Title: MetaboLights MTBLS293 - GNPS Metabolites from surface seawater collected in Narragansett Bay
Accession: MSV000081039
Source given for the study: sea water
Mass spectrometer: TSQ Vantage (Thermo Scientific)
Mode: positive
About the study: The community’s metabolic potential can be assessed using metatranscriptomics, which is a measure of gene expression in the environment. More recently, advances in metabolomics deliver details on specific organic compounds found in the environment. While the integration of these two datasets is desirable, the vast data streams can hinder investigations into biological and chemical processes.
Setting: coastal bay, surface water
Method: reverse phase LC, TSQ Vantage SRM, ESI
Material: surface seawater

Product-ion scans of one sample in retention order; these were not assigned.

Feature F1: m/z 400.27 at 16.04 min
347.1057,999
311.2265,454
364.8347,453
383.0051,447
287.2853,431
230.9122,340
217.1537,310
297.1278,264
315.0680,259
329.2155,255
189.2008,196
279.1500,176
337.3524,161
237.1948,155
298.8955,143
365.4191,121
382.2807,105
270.0592,96
333.1659,92
251.3138,88
149.0203,82
219.1383,80
288.0526,80
210.8860,76
371.8650,69
225.1189,62
131.0027,51
191.0004,50

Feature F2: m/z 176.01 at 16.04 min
134.9668,999
157.9192,781
133.0619,389
119.0160,319
164.2097,254
158.8413,239
156.0194,178
164.9614,140
106.9375,139
104.9081,119
84.0259,101
148.1075,67
129.0331,60
148.8677,59
102.0487,46
119.8858,42
106.0445,36

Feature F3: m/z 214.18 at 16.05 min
197.0533,999
179.1655,774
161.1164,417
196.0755,309
172.8612,278
158.0043,103
95.0747,55
193.1484,49
118.9970,47
167.8973,44
156.1972,32

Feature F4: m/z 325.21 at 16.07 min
269.1895,999
268.1570,331
307.1773,150
289.0080,38
213.1899,33

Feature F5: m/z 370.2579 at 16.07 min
259.0402,999
318.3214,870
335.8578,612
147.0353,470
111.1042,235
353.1622,234
363.1002,213
129.0851,211
300.0011,161
238.1784,154
362.2456,130
282.0197,127
220.1031,117
335.0003,112
258.0972,96
336.3751,80
237.1820,70
173.1189,61
307.8685,45
278.0365,43
299.0402,42
326.2401,42
185.0673,41
297.3229,38
248.2814,35
250.9983,33
219.2571,32

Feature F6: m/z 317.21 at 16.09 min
299.1511,999
281.1708,343
263.2339,253
209.0762,94
253.1307,90
245.1766,87
229.1723,72
271.2186,59
197.1558,57
215.0123,55
183.0751,54
225.0772,51
239.2019,47
221.1238,47
243.2417,43
199.0404,35
187.1737,35
289.3428,35
211.0948,33
275.9301,33

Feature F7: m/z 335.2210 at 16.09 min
291.1041,999
318.1573,751
300.1735,342
294.9370,201
282.3300,172
319.1050,155
286.2270,116
216.2740,85
205.9883,81
188.1510,72
283.0634,67
164.0598,60
162.8286,59
199.9516,54
278.7814,51
204.2045,51
219.1133,46
205.1177,46
149.9097,45
207.2021,44
192.8297,37
276.7174,36
290.0030,36
167.1633,35
240.2047,35
272.0768,32

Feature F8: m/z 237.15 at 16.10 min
219.0490,999
159.0887,243
183.1059,226
201.1578,189
195.0892,145
161.1777,119
162.9576,112
181.0614,98
192.1828,74
130.9279,51
177.0098,50
228.1413,49
127.0125,44
205.1338,38
217.1502,36
102.9332,35

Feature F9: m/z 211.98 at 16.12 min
170.1128,999
195.0407,617
170.8806,393
194.0753,358
118.9484,314
193.0689,230
93.9242,204
176.0325,188
135.0795,159
167.0244,128
185.1713,89
169.1846,81
173.8666,72
182.0809,59
168.1469,58
181.1451,56
178.0869,51
203.0835,43
183.0118,42
191.1449,42
83.0542,40
150.8255,39
133.0094,38
150.1221,38
105.1199,34
196.8792,31

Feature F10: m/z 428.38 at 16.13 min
411.0183,999
288.2758,939
269.1551,915
410.1493,773
269.9380,686
128.9707,608
355.3331,468
372.7581,335
354.1698,282
383.2253,266
364.8285,256
333.2411,185
368.2440,168
319.1743,155
253.0624,144
330.0965,140
393.2265,134
369.2877,110
234.9565,96
321.1948,95
160.8176,95
390.8776,87
198.9084,86
173.0394,86
342.9496,80
404.6937,68
375.2097,48

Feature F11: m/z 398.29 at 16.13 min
353.1108,999
327.1292,578
381.0999,433
352.3922,346
179.1718,315
363.1507,239
340.6828,227
253.2146,191
321.2487,185
370.9014,180
389.2217,172
134.9510,162
299.3074,150
232.1592,146
161.1163,138
380.2384,123
342.0814,123
369.9151,100
203.1690,95
355.1193,81
232.8036,79
223.2059,62
215.2122,51
351.7500,39

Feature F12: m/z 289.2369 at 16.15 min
272.9955,999
216.9468,376
163.1811,298
254.9365,86
172.9976,69
167.0489,47
145.1504,46
245.1473,36
282.1779,31

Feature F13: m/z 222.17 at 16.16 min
205.0058,999
180.8581,372
163.0084,298
204.0820,286
201.0346,236
167.1757,195
178.0404,167
157.8967,128
193.8931,89
151.8575,86
149.1815,58
133.1295,57
201.9186,52
206.0398,36
156.9003,33
118.9093,33
162.0649,30

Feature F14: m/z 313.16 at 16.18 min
185.1246,999
271.1140,729
295.2607,324
267.0913,301
281.0828,301
148.9512,128
252.9086,100
277.0050,91
272.0656,90
265.9474,60
275.0374,59
199.2186,58
256.0938,55
205.2041,52
129.0975,48
292.8750,44
137.0428,44
213.2112,35
270.0003,30

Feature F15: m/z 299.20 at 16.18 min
281.1022,999
263.1849,459
229.2405,161
253.1219,150
239.1552,115
197.1166,110
146.9940,90
235.0525,87
237.1568,77
225.2447,71
271.1307,69
135.0470,60
215.1921,59
241.1142,54
289.8642,54
129.0735,50
207.0823,47
171.1623,43
120.8959,38
201.2268,36
177.0146,36
181.1388,34
172.9756,33
221.1553,33
199.1890,32
192.8521,30

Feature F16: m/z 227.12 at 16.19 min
209.2170,999
140.9542,289
159.1314,253
169.1238,149
191.0783,108
113.0570,99
185.8950,79
199.1076,78
185.1131,72
121.0427,66
111.0472,64
135.0312,64
171.0875,62
195.1535,58
183.2307,41
81.0677,41
131.0341,39
133.9551,38
97.1150,38
177.1697,36
184.1524,32

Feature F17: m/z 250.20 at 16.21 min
232.1932,999
214.0099,875
205.1753,864
194.2128,434
95.9906,407
218.1409,387
226.9221,369
203.8839,355
223.1338,314
165.9576,275
217.1616,250
161.9936,244
233.0084,239
207.1906,180
207.9055,168
152.0428,167
154.0302,157
122.0121,153
153.1210,129
208.8601,120
151.1091,106
97.1332,105
101.0351,105
186.0564,100
141.0000,32

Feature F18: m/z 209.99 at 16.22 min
168.8622,999
126.9704,977
194.0552,447
167.9914,352
191.0008,249
173.8346,233
193.0927,222
192.1937,179
128.1408,136
195.1065,119
148.9957,99
167.1689,99
181.0670,86
182.0280,65
152.9264,64
124.9753,61
159.2025,59
138.9483,54
164.0260,46
142.1571,45
130.9592,31
132.0386,31
95.0239,30
146.0421,30

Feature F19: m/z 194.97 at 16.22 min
153.8381,999
177.0260,234
134.9946,214
138.0171,95
133.0729,91
162.9621,89
88.9878,82
137.0031,60
57.8885,53
149.0011,49
151.1664,44
153.0360,31

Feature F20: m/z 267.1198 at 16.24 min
249.0081,999
185.0280,916
209.1955,666
225.8156,465
213.1337,444
250.2222,312
220.8561,302
174.9254,283
96.9739,200
115.9917,197
231.0918,193
189.2397,155
239.2795,137
94.9499,133
134.0658,118
211.1218,107
224.8416,105
178.9620,102
169.0841,95
160.9301,94
202.9896,94
207.0380,89
135.9970,85
146.0027,79
106.9617,76
99.9510,59
148.9423,48
131.0337,38

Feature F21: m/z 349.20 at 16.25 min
331.1210,999
313.0829,283
307.8638,178
317.2362,112
243.0055,104
235.1875,88
149.1514,80
295.1335,71
303.0955,53
298.3369,52
318.8390,51
314.3335,44
275.0374,41
293.1570,41
218.9984,40
227.2613,38
229.0899,38
201.1690,38
334.2289,38
277.0630,36
175.0849,34
239.1239,31

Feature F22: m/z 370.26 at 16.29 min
335.0547,999
317.0607,797
237.0620,551
299.1371,503
328.0831,270
196.9110,239
329.2057,233
178.9897,177
281.1568,160
219.1336,143
161.0088,102
258.1482,102
120.8953,81
324.2551,79
352.1074,72
243.2285,72
263.2372,58
227.2097,52
311.3306,48
199.0012,42
353.2184,40
309.9449,40
341.9949,40
289.0324,39
315.1946,30

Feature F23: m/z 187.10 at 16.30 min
110.9030,999
128.8993,427
168.9780,251
100.9846,153
154.9295,94
145.8634,75
84.9707,35
124.8581,31

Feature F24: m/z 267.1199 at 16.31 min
251.1747,999
226.9265,849
240.0616,503
223.0175,464
212.2313,333
229.8458,309
185.2267,275
140.1011,267
184.1616,255
224.0844,238
225.2370,225
186.0791,221
156.0332,198
225.9493,197
197.1513,192
238.0942,175
193.8648,170
192.8943,169
148.1215,57

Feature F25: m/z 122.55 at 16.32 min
104.9867,999
105.9215,161
104.1115,158
102.0955,124
93.1114,115
95.0453,88
94.0000,35

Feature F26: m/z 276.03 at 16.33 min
234.8533,999
244.8907,217
201.9945,173
231.1921,134
258.1658,99
248.2048,97
174.0601,95
204.1778,83
215.0341,82
241.1916,76
230.1160,71
133.9898,60
142.9103,59
251.8919,56
257.0083,50
214.1668,41
181.0292,34
211.1104,32

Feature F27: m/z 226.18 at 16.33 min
208.0993,999
163.0378,344
184.8415,161
135.0559,135
181.1097,134
145.0005,90
121.1643,59
173.2038,52
170.0083,50
128.1108,41
211.9512,39

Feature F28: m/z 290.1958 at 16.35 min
245.1366,999
272.1877,127
273.0304,102
249.2588,55
96.1123,47
186.9832,46
213.0755,43
167.0676,37
248.7587,37
210.1976,35
156.0331,31

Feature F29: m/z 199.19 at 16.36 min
157.9491,999
181.0537,225
157.1840,76
81.1160,64
83.9487,61
96.8638,55
93.0816,51
111.0453,44
98.0024,44
143.1586,42
82.9641,41
93.9572,40
71.9880,40
108.1235,37
171.0956,35
162.9301,33
110.0405,30
68.9607,30

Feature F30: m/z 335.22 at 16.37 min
317.0896,999
299.0807,531
276.9131,232
281.1522,94
207.0496,85
212.9342,73
287.1106,67
293.9227,66
196.9878,65
201.2187,63
214.9858,63
222.8320,60
139.0261,59
204.8075,58
164.8090,58
219.2298,52
289.1619,51
246.7820,50
221.0323,47
119.1489,47
161.0010,47
175.1118,39
253.1623,37
216.0787,36
174.1154,35
116.8703,33
273.2794,32
149.0010,32

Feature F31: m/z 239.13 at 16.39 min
163.0269,999
220.9758,215
179.0775,112
197.1056,79
133.0464,57
161.0954,32

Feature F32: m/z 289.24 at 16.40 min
271.1816,999
247.8394,737
207.1640,336
145.0502,308
244.0027,193
243.0111,185
217.2295,139
232.9755,137
260.7943,134
220.9888,115
189.2227,112
203.1003,109
211.1508,92
275.0102,79
175.2035,71
187.1453,63
148.8721,62
257.2800,60
139.1205,55
253.1743,54
200.8734,49
91.1157,47
282.1135,39
195.0420,32
231.2258,31

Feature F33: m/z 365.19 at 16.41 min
347.0851,999
329.1984,284
319.0277,226
231.0992,133
213.1665,103
199.0775,99
304.2965,95
217.1164,90
336.8912,88
288.2641,86
311.1390,85
232.9258,83
314.9703,79
194.9360,73
200.9947,73
347.9019,66
250.9908,54
219.0524,52
293.1161,51
149.1158,47
338.0858,46
109.0954,43
143.0309,42
236.0910,41
189.0107,41
118.0811,40
163.1518,40
212.0445,39

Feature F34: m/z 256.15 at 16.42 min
179.0522,999
214.8786,754
193.9924,572
238.1200,515
129.9932,499
238.8959,377
229.0607,216
210.2132,195
236.9693,190
155.9709,86
197.2525,85
221.0364,77
214.1436,60
92.9157,56
135.0596,55
220.2274,49
149.9527,40
120.9153,38
147.0417,37
228.1998,32

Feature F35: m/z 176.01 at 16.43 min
158.0307,999
158.8682,300
164.0190,224
133.9910,218
156.9196,216
130.0142,210
167.1375,192
134.8926,186
108.0481,166
131.9806,158
148.1741,144
154.0603,105
90.9768,102
105.0730,102
121.9285,81
130.9613,43
147.1297,36
145.1172,33
93.9661,33

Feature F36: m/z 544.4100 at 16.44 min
527.1122,999
534.8052,146
335.1536,135
509.4808,126
480.8098,119
526.0427,110
373.3330,105
485.1376,92
378.8628,86
375.1785,81
406.9045,71
455.4268,51
291.1456,51
249.0394,49
511.9136,47
172.8194,42
490.7393,38
411.2607,34
293.2048,33
469.2093,33

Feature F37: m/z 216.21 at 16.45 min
157.1188,999
197.8051,555
159.1711,256
117.0028,209
183.8722,185
172.9123,173
160.0376,138
194.9432,123
199.1504,113
174.1635,111
93.9318,95
175.9803,91
170.1134,89
129.0312,84
105.0366,79
181.1333,76
89.9820,68
129.9157,62
95.0054,54
156.0664,53
112.0077,52
133.8913,46
188.9706,44
110.8875,42
95.8732,39

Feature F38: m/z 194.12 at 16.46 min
152.8222,999
134.9350,366
166.1369,106
151.8849,69
57.9220,57
159.1894,46
170.9229,45
99.9257,41
176.0248,37
151.1440,37
162.0930,32
177.2060,31

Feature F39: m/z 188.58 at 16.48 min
171.0082,999
167.9052,324
170.0357,177
147.9330,124
146.9946,109
160.9568,78
121.1131,54
156.0771,48
139.9823,33
160.1195,33

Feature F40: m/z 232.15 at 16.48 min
215.1043,999
106.9213,144
211.1214,94
190.9500,92
169.9934,85

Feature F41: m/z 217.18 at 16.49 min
199.1869,999
158.0794,500
195.8800,455
127.0008,430
175.0459,386
172.9666,306
157.0062,271
185.0569,257
160.1517,233
120.9462,163
72.9908,147
143.1761,147
113.0260,138
198.2092,128
189.0842,101
158.9098,95
181.2321,93
172.1881,86
107.0076,83
155.0098,81
200.0146,76
152.9850,76
174.0955,72
95.0290,66
139.1747,52
98.0423,50
70.9432,40
132.8680,32

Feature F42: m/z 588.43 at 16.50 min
571.2349,999
570.6763,220
512.9603,136
530.3655,92
520.9119,75
397.1119,74
379.0482,73
570.0675,59
544.9692,43
455.2351,39
437.3200,37
529.0812,36

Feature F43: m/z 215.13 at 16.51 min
128.9469,999
110.9116,815
197.0686,407
173.8726,349
179.0622,220
69.0043,169
100.9180,149
172.8910,120
197.9797,86
147.0458,75
83.0109,64
170.8690,58
187.0431,50
96.8628,33

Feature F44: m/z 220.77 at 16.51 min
203.1635,999
175.1631,769
177.0228,758
204.0776,544
160.9133,493
147.0957,365
192.2105,348
164.1564,333
178.9339,320
180.0914,317
202.0550,308
192.9729,272
90.9574,239
162.1467,206
178.2238,199
123.9543,158
190.1275,142
173.9133,134
156.9339,95
152.8609,86
112.0352,77
101.0459,75
130.0538,72
184.8888,55
155.0550,54
118.0291,46
138.0392,40
81.9547,40

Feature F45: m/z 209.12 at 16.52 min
127.1444,999
191.0923,966
209.1221,891
167.9004,359
149.9681,252
167.0365,212
192.1606,135
163.1572,124
193.1746,117
95.0592,117
194.2502,95
149.0661,80
188.0837,72
180.1191,68
135.1084,67
121.0932,62
185.9244,61
102.9306,54
71.9832,36
181.1170,32

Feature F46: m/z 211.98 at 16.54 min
170.0622,999
194.2017,693
195.0268,471
170.9065,139
178.0321,127
93.9897,112
193.2267,95
118.9741,94
152.0562,92
183.2004,92
203.0217,83
165.1294,78
174.0160,70
167.8952,54
177.1176,46
74.0178,41
155.1815,41
124.0386,37
107.1212,33
176.0718,31

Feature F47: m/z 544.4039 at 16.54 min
528.1545,999
527.0773,170
465.2340,97
418.8235,96
296.3306,93
297.2997,92
438.8372,89
499.0518,79
508.8506,76
341.2700,69
398.7866,57
454.2830,45
411.4067,45
393.8838,37

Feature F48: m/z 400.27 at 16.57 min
315.3303,999
381.8232,832
365.0952,807
311.3524,752
245.1939,540
297.0764,507
329.2184,430
347.2184,410
364.2537,348
249.0638,186
301.1605,185
370.4284,166
161.0155,162
167.1180,136
217.1423,136
179.1457,135
282.9200,130
183.9470,127
220.9771,123
173.0748,122
336.8203,117
293.0095,116
143.1634,112
197.1534,109
187.0666,98
279.2893,96
241.2810,90
259.9553,84

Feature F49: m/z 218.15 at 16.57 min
187.0023,999
125.9428,458
144.9600,430
169.0958,406
176.9111,322
143.0022,320
159.0044,190
90.9383,180
176.0448,173
200.0954,169
114.0188,127
104.9992,111
140.0598,95
197.0575,84
201.1271,74
131.0441,69
100.0035,62
83.1127,40
112.0200,33
181.9750,31

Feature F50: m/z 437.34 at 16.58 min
392.0270,999
428.1270,353
419.2680,328
390.9805,228
419.9344,114
400.9134,104
429.1745,75
339.3397,71
153.2005,47
390.3619,42
267.1690,42
238.9997,41
395.9825,39
378.7041,37

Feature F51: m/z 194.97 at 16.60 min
153.8095,999
135.0182,204
177.0353,130
132.9722,125
88.9113,85
152.8578,45
136.0413,42
57.9469,37
138.1150,36
151.0493,36
